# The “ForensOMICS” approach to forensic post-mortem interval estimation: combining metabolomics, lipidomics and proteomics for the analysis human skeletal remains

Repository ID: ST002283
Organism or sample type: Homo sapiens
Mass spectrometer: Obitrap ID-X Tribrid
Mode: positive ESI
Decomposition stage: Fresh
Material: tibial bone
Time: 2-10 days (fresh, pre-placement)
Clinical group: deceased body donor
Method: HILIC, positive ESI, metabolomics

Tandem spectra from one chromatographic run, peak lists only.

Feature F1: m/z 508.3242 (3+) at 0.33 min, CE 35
[491.4293,100.0],
[173.4638,97.2],
[133.0852,85.4],
[177.1113,47.9],
[221.1369,23.0],
[1106.5175,22.4],
[173.4546,22.4],
[381.1551,19.6],
[619.2776,17.3],
[237.6719,17.3],
[354.2315,16.5],
[265.8010,15.5],
[253.6578,15.3],
[334.0003,15.1],
[158.7446,14.8],
[165.5112,14.7],
[135.6117,11.7],
[141.4872,11.7]

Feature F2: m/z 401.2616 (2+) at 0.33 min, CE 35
[173.4569,100.0],
[89.0593,63.6],
[173.4663,60.7],
[133.0851,48.1],
[315.1818,47.4],
[740.6626,39.2],
[259.6412,34.6],
[221.1370,31.5],
[225.4534,30.6],
[174.2483,30.3],
[177.3707,26.6],
[129.3612,24.6],
[121.7223,23.1],
[122.2763,22.8],
[114.0061,22.5],
[104.9716,22.2],
[113.1198,19.4],
[109.4474,18.1],
[107.8069,18.1],
[108.4022,18.0],
[99.1849,16.5],
[92.7584,16.2]

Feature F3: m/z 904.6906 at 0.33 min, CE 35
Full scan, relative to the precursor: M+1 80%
[888.6620,100.0],
[133.0854,84.1],
[239.2798,72.9],
[616.0863,67.8],
[480.8006,67.1],
[376.2326,66.4],
[220.1392,64.6],
[215.0811,63.2],
[150.9438,55.4],
[165.9564,53.9],
[107.9197,52.8]

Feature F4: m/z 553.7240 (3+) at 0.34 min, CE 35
[173.4585,100.0],
[371.1010,33.7],
[355.0689,28.1],
[285.0074,12.3],
[223.0627,12.0],
[1041.8307,10.8],
[536.4606,10.7],
[346.4517,10.6],
[1142.2638,10.6],
[177.1107,10.5],
[370.6086,10.3],
[202.7554,9.8],
[208.4120,9.6],
[184.3464,9.4],
[141.2511,9.3],
[155.0652,8.0],
[184.3575,7.8],
[145.5324,7.7],
[140.9881,7.5],
[142.3555,7.5]

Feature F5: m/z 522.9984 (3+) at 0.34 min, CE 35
[173.4611,100.0],
[133.0853,40.2],
[177.1114,29.0],
[221.1369,16.1],
[322.4476,11.9],
[1313.2662,11.5],
[1110.5315,11.2],
[1347.9413,11.0],
[1379.0741,11.0],
[1254.6794,10.8],
[1111.4823,10.7],
[346.3132,10.6],
[199.1243,9.9],
[267.5865,9.8],
[156.5909,9.4],
[193.3750,9.1],
[167.6961,8.7],
[222.7964,8.6],
[153.6627,8.0],
[136.6134,7.3],
[132.9211,7.3],
[155.7828,7.1]

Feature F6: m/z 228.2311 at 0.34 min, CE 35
[228.2314,100.0],
[57.9226,26.5],
[70.0489,25.7],
[62.9195,23.4]

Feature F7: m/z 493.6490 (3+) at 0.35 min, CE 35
[173.4653,100.0],
[173.4562,97.0],
[133.0852,73.9],
[177.1111,45.8],
[221.1373,38.6],
[471.7936,28.6],
[1047.9742,28.0],
[490.8677,27.9],
[976.9675,27.7],
[428.2941,26.1],
[738.2083,26.0],
[694.5277,25.5],
[721.6623,25.0],
[189.6539,24.5],
[197.9223,20.8],
[153.3599,18.9],
[143.6433,18.2],
[144.6752,16.7],
[133.0904,16.6]

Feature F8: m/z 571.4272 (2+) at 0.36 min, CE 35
[133.0853,100.0],
[177.1113,39.2],
[173.4637,37.0],
[221.1378,28.0],
[173.4555,25.9],
[563.4144,24.9],
[905.6938,21.0],
[668.4002,18.2],
[724.4390,17.6],
[697.4437,17.4],
[436.7770,17.1],
[495.7371,16.4],
[422.5576,15.6],
[117.0904,15.4],
[239.1482,15.2],
[303.7423,15.1],
[303.0155,15.0],
[391.0321,14.9],
[407.4086,14.6],
[269.8888,14.3],
[226.9831,13.7],
[231.9751,13.5]

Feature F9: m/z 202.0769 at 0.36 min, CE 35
[202.0769,100.0],
[68.9464,3.6],
[141.9879,3.3],
[70.9299,3.3],
[66.9002,3.1],
[124.0260,3.1]

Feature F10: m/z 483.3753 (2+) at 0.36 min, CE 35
[173.4629,100.0],
[133.0851,36.1],
[177.1116,31.4],
[283.1746,16.0],
[247.7262,14.7],
[834.0659,12.4],
[258.3737,12.2],
[269.4571,12.1],
[156.6880,11.7],
[563.3094,11.7],
[167.7272,11.3],
[214.3115,10.8],
[304.9958,10.3],
[176.0778,9.8],
[145.0934,9.5],
[125.9212,9.0],
[117.5085,8.4],
[128.6165,7.5],
[105.6952,6.8]

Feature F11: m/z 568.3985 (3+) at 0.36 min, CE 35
[551.4503,100.0],
[173.4584,52.7],
[784.5016,39.6],
[962.8265,36.8],
[518.6521,35.7],
[642.5038,32.7],
[510.0337,32.6],
[173.6870,31.5],
[176.3737,31.2],
[1025.9188,30.5],
[177.1110,29.6],
[173.4660,28.6],
[446.2304,28.3],
[386.8377,28.0],
[225.5564,27.6],
[364.2825,27.2],
[178.3512,24.7],
[182.4385,24.5],
[140.6733,22.7]

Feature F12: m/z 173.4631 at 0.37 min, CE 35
[173.4644,100.0],
[73.7144,22.7],
[81.8377,22.2],
[78.4727,21.7],
[67.6655,21.6],
[158.3398,21.4]

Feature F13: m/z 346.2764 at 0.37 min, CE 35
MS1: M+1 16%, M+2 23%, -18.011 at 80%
[93.0360,100.0],
[75.0257,77.2],
[304.2286,74.6],
[117.0723,52.1],
[286.2181,30.0],
[263.8593,26.7],
[189.9700,26.0]

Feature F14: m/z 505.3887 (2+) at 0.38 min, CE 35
[133.0851,100.0],
[173.4601,99.8],
[362.2206,51.8],
[177.1115,40.6],
[199.1243,28.9],
[221.1374,28.7],
[496.8731,21.7],
[362.7231,20.8],
[503.3056,18.1],
[243.1506,15.9],
[290.6819,15.6],
[678.9432,15.6],
[547.3296,14.7],
[286.1681,13.1],
[222.8442,12.7],
[102.0670,12.4],
[191.5818,12.4],
[186.8125,12.2],
[198.6286,11.2],
[125.9259,10.8],
[123.4909,9.7],
[108.4440,8.3]

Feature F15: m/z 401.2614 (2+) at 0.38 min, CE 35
[173.4643,100.0],
[173.4543,45.2],
[89.0593,44.7],
[345.7455,27.4],
[483.1184,26.3],
[133.0851,25.2],
[444.9027,24.9],
[129.3886,22.9],
[199.9771,22.9],
[199.1238,21.8],
[243.0133,21.5],
[242.6819,21.3],
[209.7050,20.2],
[132.2176,19.3],
[138.0922,18.6],
[154.8779,17.0],
[136.5971,16.1],
[113.8134,15.9],
[109.2649,14.4],
[106.9441,14.4],
[115.8618,14.1],
[107.5768,14.0]

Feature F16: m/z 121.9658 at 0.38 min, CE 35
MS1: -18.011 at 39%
[80.0490,100.0],
[93.0567,85.2],
[80.8868,64.7],
[93.0864,59.7],
[91.9691,57.2]

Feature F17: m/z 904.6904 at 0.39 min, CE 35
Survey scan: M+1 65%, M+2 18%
[133.0851,100.0],
[847.7171,83.6],
[492.4795,83.5],
[502.5101,82.4],
[793.1289,75.0],
[439.7586,74.7],
[339.9615,73.6],
[385.7036,72.9],
[223.9614,63.6],
[146.8533,60.3],
[117.9926,54.7],
[109.1170,44.9],
[94.8970,37.5],
[97.9166,35.5]

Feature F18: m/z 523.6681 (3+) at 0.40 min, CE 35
[173.4638,100.0],
[133.0852,53.6],
[177.1113,37.0],
[1317.8124,19.5],
[815.5159,16.9],
[903.4424,16.6],
[173.4549,15.9],
[439.0448,15.6],
[553.9536,14.5],
[436.6002,14.3],
[184.9498,14.1],
[167.4682,12.9],
[251.7709,12.5],
[182.2457,12.5],
[146.1157,11.2],
[162.3472,11.1],
[185.7440,10.5]

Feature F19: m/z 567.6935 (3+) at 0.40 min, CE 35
[147.3573,100.0],
[147.3502,74.6],
[147.3679,68.9],
[199.1243,64.4],
[173.4631,63.7],
[177.1114,53.4],
[1579.2728,52.9],
[1428.6892,52.1],
[147.3764,50.2],
[690.9175,48.8],
[578.7704,48.0],
[147.3405,45.5],
[235.9812,44.9],
[190.6144,44.7],
[317.7702,44.0],
[194.2798,41.7],
[143.9502,40.0],
[172.4780,36.7],
[147.3333,36.6],
[169.6824,36.4],
[175.3439,34.9],
[181.7052,33.8]

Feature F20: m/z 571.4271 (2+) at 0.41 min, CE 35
[173.4610,100.0],
[133.0851,50.6],
[177.1112,24.1],
[221.1374,17.1],
[134.0886,11.0],
[428.2598,10.3],
[1130.1233,9.7],
[935.1323,9.3],
[792.5195,9.2],
[429.2650,9.1],
[794.5925,8.2],
[233.0281,8.1],
[284.6481,8.0],
[225.5279,7.7],
[260.9300,7.7],
[117.0901,7.7],
[587.6263,7.3],
[176.6503,7.2],
[168.0895,6.8],
[213.6123,6.6],
[124.2766,6.3],
[185.4844,6.3]

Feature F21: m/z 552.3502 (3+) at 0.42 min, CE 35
[535.4544,100.0],
[177.1111,62.5],
[173.4583,59.0],
[221.1372,39.3],
[199.1248,24.8],
[1196.7827,23.5],
[265.1651,23.4],
[1364.5944,23.3],
[939.5732,22.8],
[642.8247,22.0],
[828.5157,22.0],
[681.5626,21.5],
[352.5086,20.9],
[283.1726,20.2],
[146.0932,19.1],
[154.6838,18.5],
[173.5025,16.0]

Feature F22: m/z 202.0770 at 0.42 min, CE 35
[202.0769,100.0],
[136.1054,2.9],
[188.9831,2.9],
[163.0691,2.6],
[56.0769,2.5]

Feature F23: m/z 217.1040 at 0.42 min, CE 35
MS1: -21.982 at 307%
[217.1037,100.0],
[182.1837,41.9],
[190.9280,34.3],
[64.0587,33.8]

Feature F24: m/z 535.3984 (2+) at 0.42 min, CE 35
[173.4627,100.0],
[133.0853,37.6],
[173.4537,21.4],
[177.1113,15.9],
[134.0889,12.8],
[653.9926,12.2],
[1004.0573,10.9],
[231.2648,10.8],
[377.6306,9.9],
[358.3295,9.9],
[228.8937,8.8],
[233.1058,8.8],
[161.2511,8.1],
[158.4139,8.1],
[117.0903,6.8],
[103.7510,6.0],
[103.5017,5.5],
[103.2365,5.1]

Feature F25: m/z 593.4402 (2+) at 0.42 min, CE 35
[133.0852,100.0],
[147.3560,49.5],
[147.3660,40.9],
[147.3764,38.0],
[173.4591,34.0],
[147.3468,30.5],
[147.3364,29.3],
[339.1129,28.7],
[742.6055,28.2],
[626.0732,28.0],
[184.0318,27.0],
[276.3036,26.2],
[208.6536,25.5],
[147.3848,25.3],
[307.7242,25.3],
[121.2929,19.6],
[109.9682,18.6],
[124.5923,17.5]

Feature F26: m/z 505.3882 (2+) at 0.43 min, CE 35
[173.4606,100.0],
[133.0853,85.3],
[177.1115,42.0],
[362.2216,35.2],
[199.1236,22.5],
[503.3075,21.4],
[459.2798,15.3],
[221.1377,15.1],
[465.2961,12.4],
[292.2701,11.2],
[340.8206,10.2],
[572.3242,10.0],
[122.2736,8.9],
[142.8398,8.4],
[117.0904,8.0],
[140.3670,7.8],
[109.7046,6.8]

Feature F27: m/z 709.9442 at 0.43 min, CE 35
[89.0599,100.0],
[133.0862,47.8],
[87.0442,29.7],
[177.1123,25.9],
[496.2725,17.3],
[311.0130,14.1],
[400.7715,13.9],
[523.7419,13.6],
[376.4295,13.4],
[417.3905,13.2],
[434.1435,11.8],
[127.0682,11.8],
[253.8531,11.5]

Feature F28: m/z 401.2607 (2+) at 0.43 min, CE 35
[173.4602,100.0],
[89.0592,20.5],
[133.0853,18.8],
[445.4099,13.3],
[519.4164,12.6],
[440.9984,12.1],
[236.0977,11.2],
[210.8897,11.0],
[221.8690,10.6],
[156.3387,10.3],
[183.4427,10.2],
[136.8879,9.5],
[135.8223,8.7],
[129.0427,8.5],
[112.2642,8.2],
[110.8870,8.1],
[98.7114,7.1],
[101.4019,7.0],
[93.6262,6.3],
[98.4236,6.2],
[92.4078,6.1]

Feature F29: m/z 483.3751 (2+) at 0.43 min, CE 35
[133.0853,100.0],
[147.3599,47.9],
[177.1113,47.7],
[173.4628,41.8],
[283.1745,37.9],
[284.1777,35.0],
[147.3789,34.4],
[147.3500,33.1],
[253.4292,28.5],
[894.2070,28.0],
[847.8467,28.0],
[147.3397,27.6],
[147.3699,27.2],
[219.9708,26.5],
[258.0292,26.4],
[227.0790,25.2],
[207.8456,25.1],
[183.2578,23.0],
[144.7385,19.7],
[107.8792,17.9],
[99.9628,17.6],
[121.6818,17.2]

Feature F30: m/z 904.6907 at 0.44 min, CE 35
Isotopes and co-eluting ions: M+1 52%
[133.0853,100.0],
[720.4472,91.5],
[641.9775,88.6],
[902.1577,75.0],
[394.9434,73.1],
[711.5774,71.6],
[195.0462,71.0],
[151.8236,59.4],
[112.0163,52.9],
[155.1697,52.1],
[130.1483,47.9],
[104.9583,39.2]
